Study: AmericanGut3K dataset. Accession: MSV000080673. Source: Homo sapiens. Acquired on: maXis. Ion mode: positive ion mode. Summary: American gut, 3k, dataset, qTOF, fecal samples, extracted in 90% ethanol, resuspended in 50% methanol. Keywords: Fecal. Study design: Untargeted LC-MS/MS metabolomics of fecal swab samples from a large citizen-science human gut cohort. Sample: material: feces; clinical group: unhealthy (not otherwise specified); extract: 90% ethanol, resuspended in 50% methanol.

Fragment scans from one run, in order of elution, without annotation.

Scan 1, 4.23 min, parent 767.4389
767.4394 = 100; 765.4003 = 6; 764.4452 = 8; 763.5282 = 4; 763.4723 = 5; 753.7676 = 6; 736.3649 = 4; 717.8360 = 3; 690.3793 = 3; 688.4368 = 4; 687.4263 = 6; 672.3369 = 3; 665.1546 = 3; 663.1423 = 4; 649.3638 = 4; 649.2188 = 4; 630.4073 = 4; 569.3032 = 3; 544.7426 = 4; 528.1978 = 4; 490.2881 = 4; 407.1874 = 6; 353.1737 = 4; 295.1740 = 5; 259.1067 = 4; 249.0506 = 6; 243.1630 = 4; 232.0746 = 3; 202.2182 = 3; 200.1359 = 7; 199.1356 = 7; 175.0925 = 4; 90.0637 = 4; 89.0599 = 5; 87.0428 = 4; 80.0537 = 3

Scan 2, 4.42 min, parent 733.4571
731.3687 = 12; 622.2847 = 8; 557.1829 = 9; 547.3283 = 8; 458.1187 = 8; 453.0578 = 8; 451.2422 = 8; 405.2302 = 11; 402.7826 = 9; 392.9990 = 11; 386.0973 = 8; 267.2008 = 7; 264.1668 = 11; 261.0219 = 10; 255.1767 = 12; 227.1412 = 8; 221.1406 = 24; 214.1515 = 7; 214.0129 = 8; 191.0235 = 8; 186.9794 = 8; 183.1417 = 12; 178.0649 = 9; 177.2119 = 10; 167.0896 = 8; 166.0862 = 12; 164.0051 = 11; 144.1152 = 25; 143.1069 = 100; 133.0977 = 10; 133.0386 = 8; 131.0699 = 10; 131.0068 = 8; 120.0841 = 16; 112.9888 = 7; 90.0601 = 8

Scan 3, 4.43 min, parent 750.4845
750.4756 = 76; 748.9405 = 20; 748.2723 = 12; 748.1196 = 10; 747.2427 = 13; 737.3430 = 8; 735.4578 = 8; 711.3784 = 10; 688.1223 = 8; 671.4189 = 11; 631.6857 = 9; 570.3217 = 9; 537.2869 = 9; 527.1231 = 9; 525.2212 = 8; 488.0303 = 15; 469.2169 = 12; 429.1212 = 9; 407.2806 = 9; 405.0154 = 10; 379.1703 = 9; 362.1980 = 13; 323.9174 = 9; 295.6916 = 12; 284.9043 = 12; 263.1216 = 8; 255.0880 = 9; 223.1051 = 8; 185.1390 = 9; 183.1353 = 9; 169.0201 = 9; 161.1298 = 9; 148.0833 = 8; 143.1078 = 100; 133.0836 = 11; 87.0456 = 8

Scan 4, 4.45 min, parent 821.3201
821.3200 = 100; 819.3484 = 6; 817.3530 = 9; 808.7866 = 4; 801.3738 = 6; 769.9840 = 4; 708.4109 = 5; 663.1474 = 4; 652.2957 = 5; 648.6255 = 5; 625.0370 = 6; 615.1541 = 4; 595.3726 = 6; 570.7198 = 5; 532.1166 = 4; 525.0410 = 4; 497.1801 = 4; 495.2880 = 5; 465.1360 = 5; 453.2117 = 5; 433.2037 = 4; 429.1204 = 8; 425.0052 = 4; 417.1068 = 4; 387.2039 = 5; 385.0994 = 8; 363.0847 = 4; 345.1562 = 5; 324.2741 = 5; 317.1431 = 6; 274.0240 = 4; 177.1172 = 9; 171.1336 = 4; 147.1179 = 7; 89.0634 = 6; 80.9466 = 5

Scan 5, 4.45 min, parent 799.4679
799.4769 = 100; 797.5015 = 8; 797.4437 = 17; 796.5441 = 8; 796.3998 = 10; 795.9771 = 8; 786.8427 = 7; 782.0157 = 7; 781.3157 = 6; 755.2153 = 7; 718.7459 = 7; 716.4575 = 7; 715.4920 = 7; 709.9360 = 6; 699.3207 = 11; 693.0693 = 9; 691.0408 = 8; 666.4666 = 11; 662.5018 = 8; 585.2120 = 10; 565.3158 = 7; 477.1618 = 6; 475.1440 = 7; 473.1514 = 7; 415.1765 = 9; 385.0872 = 23; 352.9655 = 8; 314.0363 = 7; 251.0855 = 6; 249.0422 = 6; 193.0473 = 9; 188.1083 = 7; 177.1095 = 7; 175.1024 = 6; 143.1100 = 6; 87.0427 = 6

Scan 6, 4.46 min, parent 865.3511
865.3459 = 100; 863.4058 = 10; 863.3369 = 4; 862.4197 = 8; 860.2709 = 4; 844.3218 = 4; 839.9870 = 4; 799.2534 = 4; 785.3340 = 5; 782.6606 = 5; 749.0315 = 4; 727.3209 = 5; 627.2781 = 5; 603.3560 = 4; 569.0275 = 5; 503.1360 = 4; 473.1516 = 6; 463.2529 = 4; 439.1375 = 4; 437.0669 = 4; 433.1924 = 4; 431.1464 = 7; 406.2345 = 5; 380.1722 = 4; 359.0848 = 7; 349.1681 = 8; 322.9281 = 5; 322.1695 = 4; 294.0993 = 7; 277.1403 = 5; 237.0804 = 6; 200.0164 = 7; 187.1085 = 4; 169.0974 = 4; 133.0859 = 11; 89.0595 = 9

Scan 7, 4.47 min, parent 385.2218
385.2162 = 100; 383.2571 = 6; 383.1713 = 27; 363.8126 = 4; 339.2673 = 8; 323.1418 = 7; 323.0462 = 4; 314.9557 = 7; 298.1972 = 5; 279.1575 = 5; 275.1246 = 6; 263.1658 = 7; 263.1317 = 5; 254.8843 = 4; 197.1708 = 4; 185.0510 = 6; 182.0215 = 6; 135.1191 = 5; 111.1168 = 6

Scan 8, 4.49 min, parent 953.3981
953.3972 = 100; 951.4948 = 5; 951.4095 = 6; 950.4413 = 5; 949.6052 = 5; 948.8563 = 6; 935.3816 = 6; 932.4319 = 5; 928.9124 = 6; 911.4456 = 10; 905.4921 = 8; 870.3610 = 5; 840.3109 = 6; 719.1877 = 8; 680.9810 = 5; 666.2834 = 5; 643.1176 = 5; 633.3638 = 5; 632.9782 = 5; 600.0664 = 4; 580.1736 = 5; 567.8245 = 5; 560.6048 = 6; 557.9797 = 6; 551.3021 = 12; 484.2519 = 5; 385.1068 = 6; 355.2104 = 5; 346.1395 = 5; 311.0693 = 5; 248.0756 = 6; 244.1118 = 5; 237.0748 = 7; 169.1225 = 5; 163.1479 = 8; 133.0863 = 4

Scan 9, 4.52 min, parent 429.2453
429.2474 = 100; 427.4072 = 3; 427.3089 = 5; 414.2385 = 5; 407.1558 = 3; 387.0941 = 5; 371.1233 = 5; 369.2206 = 4; 369.0287 = 5; 365.0547 = 4; 352.0621 = 7; 347.0929 = 4; 312.1480 = 6; 263.0297 = 4; 245.0700 = 3; 235.1439 = 6; 229.1617 = 7; 215.0961 = 4; 215.0556 = 3; 199.0491 = 6; 177.1322 = 4; 145.1015 = 3; 133.0855 = 6; 133.0615 = 4

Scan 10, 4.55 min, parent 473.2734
473.2737 = 100; 471.2927 = 3; 471.2578 = 3; 471.2008 = 4; 470.3138 = 4; 470.2101 = 3; 454.3481 = 2; 439.4570 = 3; 435.0337 = 4; 412.1133 = 4; 408.1099 = 5; 401.1899 = 3; 395.2043 = 3; 389.1570 = 2; 369.2128 = 4; 350.1981 = 3; 317.1140 = 3; 297.1878 = 4; 293.2121 = 3; 288.1000 = 4; 259.0889 = 3; 236.0079 = 3; 219.1270 = 3; 215.1789 = 4; 202.9675 = 2; 185.9844 = 3; 171.1432 = 3; 171.1157 = 3; 154.9407 = 3; 152.0795 = 4; 145.1061 = 3; 135.0826 = 3; 125.0619 = 3; 104.0746 = 4; 95.0178 = 3; 89.0570 = 5

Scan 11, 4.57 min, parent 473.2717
473.2711 = 100; 471.2662 = 4; 454.3160 = 5; 453.3788 = 4; 452.1045 = 4; 451.1140 = 4; 445.1750 = 5; 443.9984 = 5; 437.2478 = 4; 434.1120 = 4; 431.2213 = 4; 427.1400 = 4; 427.0226 = 4; 411.2020 = 6; 376.1137 = 5; 369.1246 = 4; 332.0576 = 5; 316.0146 = 4; 297.9475 = 4; 291.1934 = 6; 279.1855 = 5; 256.0589 = 6; 253.1141 = 5; 247.1179 = 4; 231.9913 = 5; 230.0739 = 4; 217.1172 = 4; 201.0219 = 4; 199.1294 = 4; 173.0745 = 4; 172.9524 = 4; 170.1388 = 4; 157.0625 = 4; 142.9342 = 4; 132.0126 = 4; 83.0506 = 5

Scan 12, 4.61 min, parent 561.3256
561.3239 = 100; 559.2943 = 2; 559.2309 = 2; 558.4074 = 3; 558.3855 = 2; 558.2934 = 2; 556.8035 = 2; 541.3891 = 2; 528.9398 = 2; 499.1117 = 2; 491.2498 = 3; 427.1519 = 2; 340.2678 = 2; 335.8136 = 2; 286.1721 = 2; 279.1587 = 2; 265.1644 = 4; 261.1433 = 2; 243.1504 = 2; 239.1467 = 2; 199.1246 = 2; 188.1010 = 2; 183.1322 = 2; 177.1114 = 5; 171.1346 = 1; 170.1224 = 2; 169.1204 = 2; 168.1102 = 2; 146.1007 = 2; 144.0775 = 3; 133.0867 = 5; 124.0787 = 2; 120.0718 = 2; 111.1141 = 1; 107.0883 = 2; 89.0590 = 4

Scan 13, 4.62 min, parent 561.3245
561.3249 = 100; 559.3017 = 2; 558.4246 = 7; 558.2891 = 6; 541.3959 = 4; 541.3096 = 4; 541.1927 = 3; 533.3393 = 4; 528.2934 = 3; 517.2464 = 3; 469.2742 = 3; 439.2009 = 2; 421.2665 = 3; 407.1901 = 2; 395.1316 = 2; 385.2410 = 4; 371.1260 = 3; 337.1548 = 2; 321.2173 = 2; 318.0045 = 2; 313.1694 = 4; 295.1798 = 4; 291.2104 = 5; 291.0000 = 2; 277.0818 = 2; 269.1091 = 3; 261.1437 = 2; 221.1376 = 3; 219.1317 = 2; 177.1118 = 3; 175.1468 = 4; 169.0169 = 2; 168.1007 = 2; 117.0901 = 5; 97.0651 = 2; 89.0620 = 11

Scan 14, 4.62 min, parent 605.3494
605.3509 = 100; 603.3244 = 4; 602.2404 = 2; 589.3345 = 2; 584.2777 = 2; 582.5053 = 3; 573.2527 = 2; 545.2653 = 3; 527.2605 = 3; 494.9651 = 2; 493.4745 = 2; 477.8843 = 2; 463.2610 = 2; 365.1961 = 3; 363.2084 = 3; 307.1753 = 3; 283.0508 = 2; 257.1635 = 4; 245.1566 = 2; 219.1153 = 2; 210.1181 = 2; 199.1478 = 2; 199.1284 = 2; 185.1631 = 3; 185.1134 = 3; 177.1156 = 4; 171.1147 = 2; 168.1088 = 4; 146.0965 = 7; 139.1140 = 2; 133.0850 = 4; 129.0695 = 3; 123.0815 = 3; 112.0873 = 2; 89.0571 = 4; 87.0439 = 3

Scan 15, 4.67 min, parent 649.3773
649.3754 = 100; 647.4492 = 3; 647.3494 = 6; 647.2733 = 5; 646.4373 = 3; 644.3510 = 7; 589.0491 = 3; 573.4407 = 4; 464.3012 = 3; 455.7130 = 4; 448.2740 = 4; 441.2067 = 3; 405.1170 = 3; 345.2758 = 3; 298.0951 = 3; 288.1079 = 2; 281.0562 = 5; 276.1529 = 7; 266.1942 = 4; 265.1699 = 3; 249.1360 = 5; 249.0444 = 3; 241.1852 = 2; 227.1436 = 7; 217.1042 = 3; 213.0373 = 3; 201.1250 = 3; 195.0573 = 4; 181.1308 = 4; 161.1307 = 4; 155.0997 = 5; 150.0997 = 3; 146.0907 = 4; 133.0896 = 6; 109.0664 = 4; 97.0280 = 3

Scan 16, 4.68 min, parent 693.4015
693.4011 = 100; 691.1134 = 3; 689.4288 = 2; 686.8624 = 3; 649.9896 = 2; 643.0090 = 3; 623.2223 = 2; 604.1937 = 3; 599.3370 = 3; 578.0534 = 2; 551.4910 = 4; 551.3043 = 3; 529.2527 = 2; 502.1633 = 2; 500.1021 = 4; 418.1653 = 2; 416.2038 = 3; 385.2027 = 3; 382.0505 = 4; 376.1349 = 2; 375.7385 = 3; 353.2408 = 3; 331.1016 = 2; 233.0687 = 2; 228.9683 = 3; 221.1541 = 3; 213.1427 = 2; 209.1360 = 2; 177.1120 = 4; 171.1236 = 3; 166.0926 = 2; 141.1048 = 3; 135.0763 = 2; 131.0031 = 4; 97.0621 = 3; 89.0595 = 4

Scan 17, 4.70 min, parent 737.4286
737.4291 = 100; 733.4842 = 8; 681.3600 = 6; 680.4420 = 4; 678.7896 = 6; 674.0565 = 4; 669.9906 = 4; 659.3640 = 6; 656.2038 = 6; 643.3978 = 5; 629.6149 = 4; 553.7875 = 4; 500.6847 = 4; 447.2409 = 5; 437.3025 = 4; 366.1254 = 4; 358.6824 = 4; 355.1315 = 4; 327.1959 = 4; 306.2009 = 4; 283.1389 = 4; 270.1685 = 4; 268.8391 = 3; 258.9854 = 4; 237.1310 = 3; 227.1495 = 5; 199.1510 = 4; 195.1245 = 4; 187.0945 = 4; 174.9765 = 3; 170.1185 = 7; 169.1206 = 3; 155.0145 = 3; 136.1040 = 3; 133.0795 = 5; 120.0814 = 4

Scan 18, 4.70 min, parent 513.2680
513.2648 = 100; 511.7505 = 5; 511.2934 = 4; 511.2424 = 23; 511.0718 = 3; 510.2515 = 6; 497.2791 = 4; 491.0376 = 3; 488.2083 = 5; 482.1021 = 4; 473.2758 = 4; 467.3926 = 6; 457.2087 = 3; 455.8518 = 3; 420.0796 = 4; 416.2640 = 3; 411.7697 = 3; 401.0702 = 3; 385.1855 = 3; 345.1512 = 3; 329.1054 = 4; 310.9778 = 4; 288.1366 = 4; 272.1695 = 3; 243.0999 = 5; 241.1803 = 3; 215.1486 = 4; 210.1141 = 4; 179.0208 = 5; 173.1338 = 4; 171.1371 = 3; 161.1316 = 5; 151.1447 = 4; 144.0457 = 4; 140.0692 = 4; 95.0844 = 4

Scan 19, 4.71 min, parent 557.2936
557.2919 = 100; 555.2760 = 14; 554.2922 = 7; 526.8082 = 4; 519.0178 = 3; 517.2992 = 3; 493.1877 = 3; 435.2031 = 4; 427.5075 = 2; 423.2720 = 2; 423.1529 = 2; 394.2273 = 3; 371.2328 = 2; 357.9926 = 3; 355.1887 = 3; 344.1768 = 2; 335.0171 = 2; 326.1926 = 4; 315.1911 = 2; 315.1299 = 3; 303.1447 = 3; 302.2299 = 3; 283.8844 = 2; 257.1094 = 3; 255.1052 = 2; 231.0862 = 2; 229.9231 = 3; 221.1491 = 6; 215.1207 = 3; 213.1522 = 3; 197.1332 = 2; 175.1310 = 3; 169.1293 = 2; 137.0540 = 2; 117.0957 = 3; 107.0736 = 2

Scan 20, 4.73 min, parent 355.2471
355.2497 = 100; 353.2274 = 6; 353.1928 = 5; 339.2796 = 5; 337.1805 = 4; 334.7624 = 4; 323.2634 = 7; 322.1238 = 5; 319.2235 = 5; 313.2813 = 6; 299.1848 = 6; 295.1938 = 4; 257.1196 = 6; 251.1528 = 5; 223.0991 = 4; 189.0801 = 4; 183.0755 = 8; 178.1309 = 4; 173.1332 = 6; 159.1153 = 7; 157.0965 = 7; 119.0857 = 6; 115.9532 = 5; 96.0891 = 8; 91.0552 = 6; 84.0942 = 4

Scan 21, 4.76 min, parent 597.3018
597.3038 = 100; 595.3193 = 6; 595.2604 = 6; 594.3519 = 5; 588.3015 = 4; 579.6833 = 7; 577.3177 = 5; 561.3210 = 9; 520.5948 = 4; 515.2385 = 5; 513.6601 = 5; 453.3114 = 7; 419.2457 = 4; 383.2062 = 6; 320.1751 = 6; 318.1761 = 5; 307.1734 = 4; 277.0972 = 5; 269.1751 = 6; 260.1528 = 5; 251.1595 = 5; 217.1566 = 5; 215.1347 = 7; 207.0987 = 11; 205.0996 = 6; 199.1456 = 8; 189.1610 = 4; 171.1378 = 4; 169.1001 = 7; 159.1046 = 5; 145.1045 = 8; 143.1033 = 6; 117.0693 = 5; 115.0796 = 6; 89.0620 = 5; 87.0438 = 10

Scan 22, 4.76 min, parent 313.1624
313.1639 = 100; 311.2271 = 14; 311.1837 = 6; 293.1347 = 4; 291.9522 = 6; 275.1971 = 7; 250.2226 = 7; 235.1669 = 8; 227.1363 = 5; 178.1633 = 8; 151.1080 = 8; 149.1316 = 6; 133.1033 = 7; 133.0815 = 7; 105.0677 = 7

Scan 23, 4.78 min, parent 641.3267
641.3308 = 100; 639.3681 = 4; 639.2805 = 5; 638.3743 = 12; 624.4048 = 4; 605.3764 = 7; 602.0074 = 3; 589.3590 = 3; 581.2625 = 3; 565.8631 = 4; 552.7025 = 4; 551.1609 = 4; 509.1856 = 4; 501.3001 = 4; 443.2312 = 4; 415.0302 = 4; 407.2384 = 4; 343.1915 = 4; 342.6570 = 5; 312.0506 = 5; 311.0670 = 4; 306.0824 = 4; 274.9358 = 3; 271.1574 = 6; 245.1416 = 4; 232.9697 = 3; 230.1479 = 5; 207.0967 = 9; 205.0950 = 4; 199.0447 = 4; 179.1405 = 4; 177.1131 = 9; 159.1148 = 6; 145.1022 = 3; 124.0788 = 10; 91.0547 = 4

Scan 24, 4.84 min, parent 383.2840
366.2589 = 4; 365.2515 = 12; 172.1426 = 12; 171.1381 = 100

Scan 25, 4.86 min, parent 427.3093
409.2807 = 14; 172.1417 = 13; 171.1386 = 100

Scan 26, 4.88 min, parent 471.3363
471.3338 = 4; 454.3094 = 5; 453.3061 = 18; 172.1421 = 11; 171.1385 = 100; 133.0860 = 3

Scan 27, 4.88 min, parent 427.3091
410.2864 = 3; 409.2797 = 16; 172.1423 = 8; 171.1382 = 100

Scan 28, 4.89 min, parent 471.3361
471.3346 = 3; 454.3102 = 4; 453.3062 = 17; 172.1423 = 10; 171.1384 = 100; 133.0855 = 4

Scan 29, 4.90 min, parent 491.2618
491.2630 = 74; 489.2674 = 100; 319.1334 = 4; 268.1443 = 4

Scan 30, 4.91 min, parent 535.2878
535.2881 = 100; 533.2988 = 31; 532.3121 = 3; 532.2701 = 2; 481.2635 = 1; 460.7454 = 1; 439.2656 = 1; 438.8740 = 1; 437.1486 = 1; 419.2030 = 1; 415.2678 = 1; 409.1788 = 2; 389.1825 = 1; 371.2066 = 1; 365.1646 = 1; 357.2708 = 1; 322.3390 = 1; 322.1689 = 1; 321.1245 = 1; 290.1608 = 3; 237.1661 = 1; 237.0318 = 1; 219.1644 = 1; 193.0069 = 1; 175.0252 = 1; 171.1358 = 2; 170.1043 = 1; 152.1080 = 1; 147.1181 = 1; 97.0648 = 1; 89.0592 = 3
